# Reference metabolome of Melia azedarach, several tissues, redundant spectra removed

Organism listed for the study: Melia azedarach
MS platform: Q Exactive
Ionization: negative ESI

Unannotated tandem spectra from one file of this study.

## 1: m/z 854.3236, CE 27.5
61.9883 100

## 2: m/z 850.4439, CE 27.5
61.9883 100

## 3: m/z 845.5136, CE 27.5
782.5186 5
61.9883 100

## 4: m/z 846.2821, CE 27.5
61.9883 100

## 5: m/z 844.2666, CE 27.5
61.9883 100

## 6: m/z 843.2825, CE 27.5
212.0797 6
211.0763 100
147.0453 3
119.0349 3
99.0088 13
71.0138 4
61.9883 19

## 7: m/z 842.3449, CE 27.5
61.9883 100

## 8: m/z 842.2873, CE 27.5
61.9883 100

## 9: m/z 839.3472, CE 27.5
438.1620 9
437.1581 100
351.1294 4
103.0402 4
85.0295 3
59.0138 5

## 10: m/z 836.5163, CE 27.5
61.9883 100

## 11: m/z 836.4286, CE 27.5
61.9883 100

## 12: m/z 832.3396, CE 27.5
61.9883 100

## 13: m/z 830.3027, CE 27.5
61.9883 100

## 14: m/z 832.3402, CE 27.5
61.9883 100

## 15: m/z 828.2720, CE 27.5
61.9883 100

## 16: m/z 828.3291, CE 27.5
61.9883 100

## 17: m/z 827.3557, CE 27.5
291.1081 5
290.1148 10
289.1114 100
98.9559 3
96.9601 81
79.9572 5

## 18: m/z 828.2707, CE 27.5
61.9883 100

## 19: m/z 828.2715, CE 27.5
61.9883 100

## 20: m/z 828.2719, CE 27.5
61.9883 100

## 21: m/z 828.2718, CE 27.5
61.9883 100

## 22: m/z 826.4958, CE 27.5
61.9883 100

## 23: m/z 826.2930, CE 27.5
61.9883 100

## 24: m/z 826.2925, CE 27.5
61.9883 100

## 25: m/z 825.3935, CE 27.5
290.1146 7
289.1113 100
96.9601 75
79.9572 5

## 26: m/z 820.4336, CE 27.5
61.9883 100

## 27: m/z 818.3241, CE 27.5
61.9883 100

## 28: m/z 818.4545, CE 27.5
61.9883 100

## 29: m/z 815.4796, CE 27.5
797.4092 3
725.3885 3
445.2057 4
278.2200 7
277.2170 81
255.2328 3
253.0923 8
235.0821 4
227.1288 11
210.1215 5
209.1181 100
171.1029 4
83.0503 4
78.9590 5
71.0138 3
59.0138 4

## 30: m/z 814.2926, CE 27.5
61.9883 100

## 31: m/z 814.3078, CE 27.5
61.9883 100

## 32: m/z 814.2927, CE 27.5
61.9883 100

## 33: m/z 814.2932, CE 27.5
61.9883 100

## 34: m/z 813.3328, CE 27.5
676.2843 8
675.2805 48
643.2529 5
499.2334 7
121.0296 33
88.9882 3
61.9883 36
59.0138 100

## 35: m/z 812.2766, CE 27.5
61.9883 100

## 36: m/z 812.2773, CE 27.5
61.9883 100

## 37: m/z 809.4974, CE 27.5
682.8116 83
372.3456 68
277.2166 100
151.9510 69

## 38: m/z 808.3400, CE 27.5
61.9883 100

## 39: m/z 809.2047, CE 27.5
346.1123 9
345.1089 100
301.1193 10
283.1088 6
257.1295 18
215.1189 4
209.0331 4
165.0431 13
133.0535 9
132.0456 21
124.0770 4

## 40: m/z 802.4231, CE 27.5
61.9883 100

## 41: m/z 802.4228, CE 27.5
61.9883 100

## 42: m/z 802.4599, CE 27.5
61.9883 100

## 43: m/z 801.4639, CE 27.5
513.3079 5
445.2067 4
437.2023 3
278.2206 9
277.2170 100
253.0929 15
235.0823 7
227.1287 11
210.1211 7
209.1182 94
201.1132 43
89.0244 3
83.0501 3
71.0137 4
61.9883 50
59.0137 4

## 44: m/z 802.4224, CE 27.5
61.9883 100

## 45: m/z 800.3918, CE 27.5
61.9883 100

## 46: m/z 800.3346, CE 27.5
61.9883 100

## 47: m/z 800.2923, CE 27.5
61.9883 100

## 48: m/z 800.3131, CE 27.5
61.9883 100

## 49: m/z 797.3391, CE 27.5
147.0452 5
121.0296 11
61.9883 12
59.0138 100

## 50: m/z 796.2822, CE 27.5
147.0451 7
61.9883 100

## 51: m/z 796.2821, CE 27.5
61.9883 100

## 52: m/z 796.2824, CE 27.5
147.0452 11
61.9883 100

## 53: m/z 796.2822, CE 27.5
61.9883 100
59.0138 4

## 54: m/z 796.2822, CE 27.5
734.2908 5
733.2870 22
689.2962 3
161.0611 3
147.0453 16
61.9883 100
59.0138 21

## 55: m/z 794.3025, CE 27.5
61.9883 100

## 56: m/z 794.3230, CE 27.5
61.9883 100

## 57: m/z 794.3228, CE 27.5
61.9883 100

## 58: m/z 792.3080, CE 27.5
61.9883 100

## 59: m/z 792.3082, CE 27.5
61.9883 100

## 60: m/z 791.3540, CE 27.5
290.1147 9
289.1113 100
96.9601 74
79.9573 5
